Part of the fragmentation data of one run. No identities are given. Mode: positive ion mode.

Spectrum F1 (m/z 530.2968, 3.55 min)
530.2995,999
195.1108,156
527.2761,131
475.2823,92
199.0833,89
309.0718,77
225.1055,74
276.1530,74
442.1779,74
201.0443,72
328.1425,72
361.1472,72
248.8985,69
495.1074,69
221.1441,67
89.0593,62
177.0612,59
320.6721,59
381.0994,59
501.9860,59
283.1609,54
285.1327,54

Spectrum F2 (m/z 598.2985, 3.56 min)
184.0725,999
598.2917,260
595.3698,251
596.3641,160
139.0758,98
596.3151,96
188.0933,91
407.2387,84
493.2621,81
403.1720,74
185.0766,69
543.0098,69
355.1219,67
377.1409,67
390.0531,67
429.2673,62
443.1146,62
596.5521,62
304.9076,60
328.0850,60
413.0775,60
166.0854,57

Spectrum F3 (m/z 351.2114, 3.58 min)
351.2109,999
349.1981,169
165.0939,50
121.0310,47
199.0817,45
333.2162,42
199.0290,41
349.1049,37
331.1964,35
192.9283,32
249.1747,29
250.9184,29
99.0401,28
153.0540,27
328.9836,27
162.1258,26
204.9919,26
171.1186,24
185.0773,24
339.0111,24
240.0695,20
349.1446,20

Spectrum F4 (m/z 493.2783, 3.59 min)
493.2782,999
490.2740,306
177.1117,166
378.6680,146
473.4892,143
464.0186,114
286.1126,107
295.1902,104
296.0930,104
135.1040,101
413.0145,101
185.0563,98
381.1161,91
182.9284,88
196.1002,88
364.9958,85
413.4842,85
430.6644,85
442.2153,85
170.9543,81
117.0925,78
356.8859,78

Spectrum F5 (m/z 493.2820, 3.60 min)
493.2787,999
491.2734,170
490.2766,160
249.1612,138
466.1334,124
133.0777,111
472.5641,111
103.0754,102
240.1251,102
487.0302,98
490.1782,98
143.0730,95
219.0155,92
93.0701,85
261.1451,85
420.1454,82
435.1295,79
347.1914,75
359.2150,75
385.0800,75
454.2686,75
262.9777,72

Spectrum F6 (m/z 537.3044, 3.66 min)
537.3007,999
534.2821,129
236.0268,101
322.1144,96
518.9428,89
267.0562,87
519.3170,84
365.1936,79
497.8066,79
535.3120,79
426.1216,77
199.1210,74
219.1475,72
534.8116,72
205.0656,67
191.0711,64
534.7806,64
131.0801,62
192.9956,57
292.1284,57
305.1195,57
322.1453,57

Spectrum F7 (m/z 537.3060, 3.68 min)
537.3046,999
534.3012,209
133.0846,195
184.1218,195
534.7975,191
528.0186,141
407.7431,130
444.5359,130
262.0802,123
535.2888,123
395.1420,119
408.1427,119
89.0564,112
155.0951,112
231.0516,108
285.1627,108
177.1149,105
212.1067,105
250.0928,101
466.9520,101
487.4902,101
102.0689,97

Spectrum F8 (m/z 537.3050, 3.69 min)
537.3060,999
535.3110,280
221.1361,247
89.0623,190
177.1113,151
239.1454,141
405.1736,132
221.1108,129
177.0772,125
116.0426,122
239.1671,119
236.1102,112
291.8716,112
534.2989,112
235.7917,109
215.1367,106
124.0758,103
517.1003,103
167.0707,100
322.8712,96
526.8121,96
134.0860,93

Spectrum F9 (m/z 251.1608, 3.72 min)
251.1633,999
206.0323,143
210.9822,91
191.0919,75
223.0915,68
117.0363,62
174.0209,57
235.0129,57
249.2150,57
191.0713,44
191.0406,42

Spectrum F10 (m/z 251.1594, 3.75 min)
251.1598,999
178.9969,116
233.1461,101
205.9911,92
244.9494,92
234.2018,89
98.0683,83
249.1051,71
107.0807,68
215.1812,68
243.0463,68
209.0481,54
249.0872,51

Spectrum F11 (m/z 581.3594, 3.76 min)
579.3484,999
184.0749,515
188.1032,436
578.3220,365
276.1216,325
405.6520,301
423.0773,301
177.1160,278
221.1469,278
280.1678,270
473.0094,270
102.0712,262
225.1060,254
441.2364,246
321.8347,238
537.2239,238
195.1254,230
349.1869,230
199.1258,222
298.1522,222
413.0736,222
126.0519,214

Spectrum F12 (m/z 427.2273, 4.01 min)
427.2293,999
425.2280,120
425.2767,120
336.1108,96
389.8914,90
275.1311,88
133.0880,82
189.0557,82
110.9712,80
238.0683,80
403.4417,74
404.1144,74
382.8468,69
425.6758,69
222.1221,64
404.4483,64
363.2647,61
219.0723,58
295.1124,58
352.9251,58
91.0500,56
167.1042,56

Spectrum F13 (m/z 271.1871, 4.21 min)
271.1887,999
258.1124,231
198.0041,90
229.0697,79
269.1234,71
237.1481,68
114.1053,59
211.1303,59
228.0229,54
269.0107,45

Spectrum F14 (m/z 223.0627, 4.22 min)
223.0629,999
208.9973,283
84.0820,258
209.0332,183
136.0500,175
209.1352,175
129.8938,166

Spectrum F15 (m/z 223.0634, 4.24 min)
223.0621,999
210.0381,338
209.0153,323
221.1170,269
149.0917,246
203.0861,230
180.9614,215
179.0034,200
218.9793,200
152.9508,192
158.9933,177
169.0345,169
208.9718,169
209.9999,161
127.0678,131
139.1102,131

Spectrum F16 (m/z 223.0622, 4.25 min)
223.0629,999
209.0110,549
136.0428,350
131.0862,250
210.9980,216
201.0435,208
179.0210,200
191.0007,183
198.9714,183
163.0555,175
196.1318,175
183.0205,166
84.9599,150
179.1030,150
210.0101,150
192.9961,142

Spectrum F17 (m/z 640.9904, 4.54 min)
602.0240,999
313.0923,320
192.8678,310
453.0771,300
290.9902,280
471.6536,280
638.3847,280
117.0904,270
375.9270,270
509.6172,260
113.0588,250
248.0632,250
259.1270,240
427.1297,240
556.3292,240
371.1198,230
498.9979,230
637.3983,230
639.4140,230
317.0747,220
415.2798,220
458.9602,220

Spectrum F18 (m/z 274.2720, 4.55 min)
274.2751,999
229.0169,101
183.0108,87
220.1029,84
83.0185,70
206.9700,64
239.1138,64
256.2672,64
137.0324,56
234.9501,56
151.0714,53
88.0769,50
204.1015,45

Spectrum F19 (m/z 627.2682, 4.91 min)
624.0328,999
625.0349,207
627.2714,207
245.9405,141
498.0956,116
290.9272,114
289.9475,97
623.0293,97
309.9560,89
183.1152,79
457.1752,79
482.2781,79
227.1292,75
269.9816,75
249.9236,73
529.0446,73
250.8997,70
623.6711,70
289.9903,64
329.1761,64
286.9608,62
321.9941,62

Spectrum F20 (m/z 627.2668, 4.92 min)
624.0328,999
625.0453,264
560.0162,113
625.3459,104
627.2719,97
542.0133,91
227.0604,86
471.1979,84
549.9852,84
624.6579,73
416.0122,71
305.1373,69
387.2906,69
624.3549,69
239.9811,66
331.6924,66
351.9619,66
624.4058,66
229.9279,64
311.9520,64
373.9768,64
479.9916,64

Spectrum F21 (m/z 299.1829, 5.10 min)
299.1820,999
253.1799,87
226.1008,85
99.0762,72
142.0748,72
263.1866,72
125.1345,69
254.2509,64
282.1826,61
81.0309,59
83.0850,59
289.0397,59
240.9101,56
249.1027,56
277.1151,56
109.0644,54
185.1170,54
281.1557,54
257.0085,49
281.2197,46
272.9081,44
236.1287,41

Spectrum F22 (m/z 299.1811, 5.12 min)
299.1826,999
229.0884,107
225.1651,104
253.1999,90
177.1206,87
254.1887,84
288.1078,84
203.0559,80
205.1554,77
289.1519,77
187.0742,74
212.1466,70
297.2849,70
297.2472,67
159.1146,64
281.2173,60
287.1010,60
296.9831,60
175.0061,57
188.0887,57
294.9430,54
297.1821,54

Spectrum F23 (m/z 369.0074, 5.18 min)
358.0141,999
346.0198,573
356.0862,493
290.1430,479
241.9402,413
121.0478,399
314.1750,373
142.0881,360
217.1094,360
235.1561,360
369.0099,360
348.7245,346
95.0805,320
344.1310,320
199.0974,306
328.0396,306
348.1216,306
141.0178,280
229.9208,280
234.9580,280
358.8987,280
237.9562,266

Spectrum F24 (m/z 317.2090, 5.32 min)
317.2109,999
225.0491,157
272.2060,130
304.9735,95
151.1141,81
299.1859,81
224.1231,76
233.1142,73
139.1084,68
212.1489,68
315.6622,68
158.1131,65
203.0597,65
171.0720,60
221.0731,57
299.0678,57
223.0649,54
315.1975,54
177.0413,49
145.0167,46
273.1428,46
297.0489,46

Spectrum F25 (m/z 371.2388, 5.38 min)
349.0008,999
369.2556,534
269.9347,455
232.9304,396
189.1086,376
349.2456,346
196.0974,336
359.9888,326
121.1039,297
299.9895,287
287.9883,277
317.2171,267
348.0089,267
353.8454,267
357.9806,267
348.7370,257
148.0790,247
338.7018,247
343.0101,247
296.9372,237
333.2046,237
338.7409,237

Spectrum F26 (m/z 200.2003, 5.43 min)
200.2025,999
116.0003,156
153.1658,107
175.9761,107
165.0863,103
135.9424,77
159.9671,70
182.9043,70
88.0746,60
140.9520,60

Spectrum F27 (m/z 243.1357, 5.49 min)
243.1351,999
221.1067,110
199.9497,58
213.1121,54
187.1095,47
109.1041,45
153.0793,43
219.0331,43
177.0033,41
127.0376,37

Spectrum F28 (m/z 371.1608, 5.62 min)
371.1633,999
349.0019,301
369.2314,233
337.9980,194
95.0487,185
317.9844,164
177.8836,138
269.9589,138
229.9303,134
267.1360,129
319.9847,129
338.3954,125
145.0105,121
201.1659,116
277.1515,116
348.0042,116
164.9586,112
328.9996,112
329.2571,112
331.3211,112
360.0246,108
202.9319,103

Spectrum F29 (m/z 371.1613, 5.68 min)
371.1652,999
349.0065,540
348.0018,500
339.6994,290
233.9928,279
340.1728,221
338.9901,203
295.9521,192
361.0427,192
255.9378,186
335.2224,186
351.1682,186
261.1571,174
203.9595,168
343.2815,168
317.9984,157
330.1654,157
338.0245,157
288.1640,151
369.2984,151
243.9488,145
249.0904,145

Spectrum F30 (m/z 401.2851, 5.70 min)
401.2888,999
151.9758,134
399.3413,126
335.2318,120
115.9605,117
282.2804,114
251.1283,102
357.0235,96
368.4048,93
255.0985,91
239.9427,85
209.1503,67
81.0702,64
267.9453,61
377.9898,61
158.9633,58
248.9350,58
276.9544,58
366.3128,58
399.3118,58
216.1221,55
393.9685,47

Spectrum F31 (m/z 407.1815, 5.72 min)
407.1812,999
405.2709,183
301.1132,114
402.1567,110
95.0823,103
405.1823,103
260.1759,96
363.1207,96
151.1082,93
230.0751,93
401.1622,93
349.0548,90
207.0244,86
365.1363,86
339.2108,83
271.2033,79
331.9466,79
348.9933,79
133.0850,76
240.9736,76
332.3654,76
373.0873,76

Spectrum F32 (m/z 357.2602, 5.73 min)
357.2631,999
355.2774,100
317.1706,79
269.9429,74
346.1971,66
117.0850,61
228.1050,55
316.9154,55
340.1598,55
137.1526,53
201.0395,53
260.9216,53
355.1985,50
309.1768,47
173.0557,45
263.2243,42

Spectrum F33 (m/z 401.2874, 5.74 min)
401.2839,999
282.2772,372
357.9855,118
301.1028,105
296.2462,89
124.0759,83
205.9551,83
389.1234,83
388.9041,80
219.0428,76
285.3543,76
359.1555,76
119.9542,73
179.9809,73
298.7027,70
385.2305,70
283.2839,67
335.0902,67
264.9287,64
133.9611,60
254.9169,60
259.9449,60

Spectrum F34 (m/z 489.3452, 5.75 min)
489.3394,999
419.1718,428
401.1631,402
437.1851,255
442.1927,255
277.0064,243
296.0905,105
108.0835,93
411.0169,93
465.2001,89
487.2976,86
310.1783,83
350.1045,83
371.1796,80
439.1317,80
440.1846,80
223.1046,77
319.1048,77
367.1766,77
410.1918,73
438.1857,73
179.0294,70

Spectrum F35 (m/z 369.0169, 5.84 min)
349.0002,999
367.2611,859
367.2971,718
291.1453,689
327.1933,591
348.7624,563
289.9711,506
119.0345,450
122.9852,450
194.9188,450
289.1580,408
353.2999,394
367.1837,394
301.1378,380
351.9524,380
198.9947,366
107.0842,352
327.2195,338
360.0118,338
157.0199,324
345.2046,324
353.2309,324

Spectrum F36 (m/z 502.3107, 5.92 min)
502.3137,999
433.1945,352
415.1809,242
451.1987,207
499.3014,145
452.2043,103
456.2008,95
499.8141,89
385.1666,85
307.2663,81
367.4379,72
456.2816,70
435.1985,68
439.2259,68
87.0454,62
374.2319,62
377.1051,62
367.3101,60
123.0817,58
459.5500,58
474.2235,58
164.9175,56

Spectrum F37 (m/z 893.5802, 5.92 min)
893.5802,999
293.2204,48
891.4999,47
355.1852,41
682.0593,40
627.7216,39
781.4297,38
443.1456,35
829.0534,35
289.1014,34
365.1944,32
311.2184,31
779.5118,31
275.1845,30
401.4702,30
556.3757,30
579.1183,30
668.3251,30
89.0566,28
564.1814,28
609.0918,28
639.1170,28

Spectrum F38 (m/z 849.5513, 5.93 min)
849.5541,999
535.9395,103
735.4166,58
630.8974,53
451.0995,51
361.0965,46
516.3556,46
836.4051,42
443.1905,40
474.3253,40
744.5421,40
184.0759,38
575.7689,36
656.7752,36
755.1440,36
522.2255,33
632.3775,33
690.1261,33
706.0531,29
382.0715,28
424.3185,28
462.1872,28

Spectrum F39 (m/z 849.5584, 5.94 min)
849.5615,999
277.1786,52
283.1519,51
651.4417,48
307.2663,46
644.9562,46
176.9746,45
369.1512,45
347.0853,42
87.0413,40
547.2070,40
551.2823,40
101.0602,38
498.0407,38
632.8643,37
847.6173,37
352.1862,35
403.2069,35
413.1440,35
514.8585,35
722.9540,35
804.1980,35

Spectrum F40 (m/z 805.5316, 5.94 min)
805.5290,999
801.5798,75
742.9994,66
464.2500,52
302.0690,50
585.3766,50
470.2826,48
510.1094,48
571.6852,48
687.6144,48
336.1613,46
455.5405,46
199.1187,45
793.3289,45
147.1172,43
150.1402,41
665.3465,41
194.1574,39
440.1364,39
451.2129,39
459.1422,39
769.4398,39

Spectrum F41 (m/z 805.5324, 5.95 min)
805.5324,999
368.1672,81
622.0220,81
137.0145,79
621.7509,79
285.9268,74
802.5251,74
600.3006,70
629.8152,70
803.4500,70
253.1463,59
533.2327,59
316.9173,57
323.0374,57
435.2286,55
492.5060,55
660.3080,55
802.8149,55
232.1292,52
387.2817,52
717.2626,52
774.1710,52

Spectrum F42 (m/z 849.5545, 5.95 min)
849.5524,999
735.4537,208
799.9791,126
121.1031,109
434.0007,99
622.0276,99
594.1125,96
187.1379,93
541.2391,89
362.2101,86
514.2803,86
433.2627,83
466.0204,83
553.3141,79
118.0927,76
229.0984,76
367.0105,76
421.1326,76
661.8538,73
737.3497,73
806.1309,73
809.6115,73

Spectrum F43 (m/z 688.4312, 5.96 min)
688.4293,999
686.4547,317
685.4055,235
685.9515,203
283.2856,171
421.2040,171
221.1315,150
287.1711,138
175.1104,130
243.1490,130
190.1183,122
327.1853,122
172.0538,118
635.4792,118
634.6070,114
324.2021,110
372.1940,110
617.3748,110
666.2336,110
432.1313,102
592.6812,102
686.4987,102

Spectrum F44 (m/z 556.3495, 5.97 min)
556.3535,999
553.3516,177
177.1105,150
455.1743,130
307.2613,126
355.2623,123
322.1972,116
370.0457,116
166.0938,112
277.1519,112
383.2637,106
193.0132,102
352.1797,102
515.2089,99
246.0010,95
390.6750,95
532.2904,95
133.0840,85
393.0797,85
519.4448,85
417.9729,82
521.0369,82

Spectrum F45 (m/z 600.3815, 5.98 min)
600.3760,999
133.0839,121
451.2043,69
576.9601,68
164.1013,64
276.1474,64
597.3836,60
445.1776,53
448.1650,53
229.1604,51
295.1757,51
231.0497,49
442.5049,49
492.8498,49
597.3268,49
598.3663,49
405.2849,47
429.1284,47
468.7038,47
532.7617,47
584.2874,47
598.7208,46

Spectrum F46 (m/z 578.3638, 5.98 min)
578.3599,999
575.8856,158
89.0587,152
385.1854,131
177.1124,126
133.0849,111
575.3391,102
517.5267,91
87.0447,88
288.8938,85
451.2411,85
333.1932,82
554.8098,79
266.8427,76
328.2900,76
372.2268,76
386.1869,73
547.8173,73
575.3719,70
484.2894,67
511.1520,67
540.2169,67

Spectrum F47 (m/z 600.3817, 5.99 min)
600.3791,999
133.0843,131
597.9022,110
99.1149,74
420.2404,64
309.0145,60
353.2165,60
589.8856,60
598.7016,60
435.2000,58
598.4252,52
375.6517,51
383.2068,49
581.4018,48
178.1009,47
241.1444,47
255.1951,47
338.2377,44
554.1063,44
579.7438,44
461.7582,42
597.3569,42

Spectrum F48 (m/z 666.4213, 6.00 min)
666.4172,999
663.9256,256
663.4052,176
253.8923,152
375.2011,138
385.1811,121
177.1153,107
243.1444,107
545.9963,107
417.0780,104
97.0635,100
133.0847,100
235.0463,100
506.2592,100
537.1472,100
237.2144,97
241.1254,97
177.1346,93
664.2753,93
190.1184,90
301.2732,90
242.2813,86

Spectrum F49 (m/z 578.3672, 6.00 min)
578.3598,999
575.3506,153
575.8867,149
133.0872,122
494.2958,82
547.2808,77
277.0977,75
169.1978,69
236.1112,69
576.3948,69
327.2429,67
113.1246,65
177.1109,61
195.0209,61
439.6512,61
459.2677,59
243.1521,57
316.1620,57
199.1276,55
540.3532,55
221.1397,53
305.2420,53

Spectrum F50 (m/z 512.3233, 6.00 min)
512.3260,999
124.0793,137
85.1028,113
144.0727,96
468.9732,77
295.2260,75
449.1409,75
449.7274,75
181.0533,72
346.8831,70
188.1063,67
80.0535,65
155.0900,65
202.9968,65
166.0918,63
417.2404,63
130.0565,60
332.9381,60
432.2105,60
89.0593,58
224.1043,58
471.2329,58

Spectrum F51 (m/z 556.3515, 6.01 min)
556.3510,999
553.2427,78
177.1136,69
553.8260,66
553.4511,62
545.3710,52
553.3396,49
143.1064,47
553.8995,46
365.1526,40
199.1333,37
291.1958,37
435.2537,36
235.7846,34
254.1478,33
367.0168,33
495.2900,33
169.1903,32
466.2440,31
531.3909,31
413.1476,29
487.9565,29

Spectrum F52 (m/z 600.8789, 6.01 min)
600.8803,999
177.1089,144
243.1594,144
597.8813,130
221.1487,127
281.7123,124
210.1172,100
283.1729,100
384.9642,100
598.6728,100
288.0918,97
245.0681,94
513.2204,94
566.4941,94
581.3055,94
155.0973,87
512.3170,87
598.4027,87
598.9000,87
531.3007,84
599.3737,84
298.0321,80

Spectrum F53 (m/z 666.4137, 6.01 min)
666.4150,999
663.4103,161
89.0558,146
185.0419,123
664.4503,108
263.0583,99
638.4400,91
653.7072,91
663.2787,91
175.0891,88
643.3600,88
83.0575,85
169.1973,82
221.1337,82
352.9034,82
354.1638,79
348.9976,76
631.5453,76
632.8948,76
433.1562,73
205.8981,70
321.1034,70

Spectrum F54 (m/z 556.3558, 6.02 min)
556.3486,999
554.6696,135
133.0847,80
316.7270,66
545.3595,61
474.1483,60
433.1957,55
254.1341,52
176.0518,51
113.0754,50
376.6655,50
168.1055,48
89.0576,42
553.3500,42
164.1015,40
215.1422,40
387.2152,40
468.2632,40
95.0820,39
276.2102,39
503.5449,39
518.4764,39

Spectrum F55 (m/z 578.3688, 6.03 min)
578.3645,999
133.0845,136
575.3474,97
89.0587,91
144.0746,80
575.8704,69
177.1104,67
555.6738,63
471.2037,52
80.0526,47
576.3673,47
426.2412,44
445.6708,44
465.7718,44
497.7815,42
214.0651,41
221.1344,41
367.1855,41
509.2497,41
113.1306,39
243.1534,39
135.1135,38

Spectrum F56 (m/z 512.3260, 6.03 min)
512.3238,999
80.0533,165
89.0589,120
363.0446,112
510.6539,109
133.0880,93
173.0847,91
289.0583,83
262.1142,80
229.1997,77
392.1747,72
509.8328,69
510.3030,69
188.1023,67
194.8900,67
285.9372,67
386.1099,67
178.1157,64
90.0579,61
221.1355,61
287.8476,61
196.9466,59

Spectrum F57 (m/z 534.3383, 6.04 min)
534.3396,999
531.3274,120
175.1103,90
89.0603,86
450.0542,82
532.3771,82
507.9739,78
531.8517,76
102.0658,67
405.3868,67
246.9394,61
526.9014,61
531.3687,61
268.0999,57
439.2530,57
80.9477,53
135.1003,53
272.1959,53
132.0752,51
199.1248,51
87.0440,50
204.1431,50

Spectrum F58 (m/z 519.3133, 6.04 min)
519.3189,999
517.3890,266
498.3034,160
517.3290,157
227.1934,139
144.0439,121
239.1792,118
516.3119,118
488.8139,109
109.1004,106
166.0927,97
474.2347,97
147.0397,94
351.1939,94
345.1744,91
491.1437,91
500.3383,91
346.1015,87
386.0609,85
470.7084,85
474.1597,85
488.4507,85

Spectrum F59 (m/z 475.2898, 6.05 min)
475.2871,999
227.1965,160
177.1115,73
473.3362,73
89.0559,71
454.1830,50
472.2959,50
159.0651,47
159.0996,45
350.1419,44
363.2718,44
456.9058,42
467.2566,41
144.0776,40
450.2025,40
236.7445,38
372.2068,38
434.1933,38
125.0348,37
237.1442,37
210.1134,35
282.8627,35

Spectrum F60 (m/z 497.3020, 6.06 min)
497.2965,999
494.7898,213
282.2793,196
433.1882,162
323.2055,115
495.7957,112
283.2961,109
131.0832,106
484.7574,101
455.3994,95
139.1092,92
227.2107,92
286.1425,92
451.2112,92
325.1411,90
391.1952,90
477.2896,90
265.0317,87
343.3280,81
143.0684,78
283.1559,76
403.2039,76

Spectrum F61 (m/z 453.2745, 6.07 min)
453.2729,999
227.2001,358
451.2833,90
411.2745,83
372.2108,72
133.0847,70
173.0756,70
211.2197,70
264.1850,67
437.3468,65
239.1440,63
450.2718,61
228.2157,59
221.1346,56
285.1022,56
303.1169,56
394.3304,56
125.1338,54
233.0592,54
271.1266,54
416.3569,54
85.1009,52

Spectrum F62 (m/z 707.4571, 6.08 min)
707.4578,999
538.0601,34
495.9173,29
705.3865,27
448.1690,27
663.4119,26
239.2410,25
579.5219,25
534.8931,24
541.1635,24
184.0749,21
619.4475,21
659.6469,21
698.4755,21
220.1977,20
267.0832,20
498.3166,20
705.9258,20
536.9492,20
587.1124,20
638.8556,20
673.0770,20

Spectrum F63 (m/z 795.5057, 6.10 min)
795.5117,999
793.5154,73
228.2066,51
595.3275,44
243.2906,41
507.3334,40
232.9062,39
747.0836,35
227.1996,34
243.1211,34
281.1464,33
503.0186,33
778.3847,33
442.9706,31
275.1663,29
535.3060,29
622.0143,29
752.4114,29
489.7440,28
594.2384,28
242.2857,27
327.0410,27
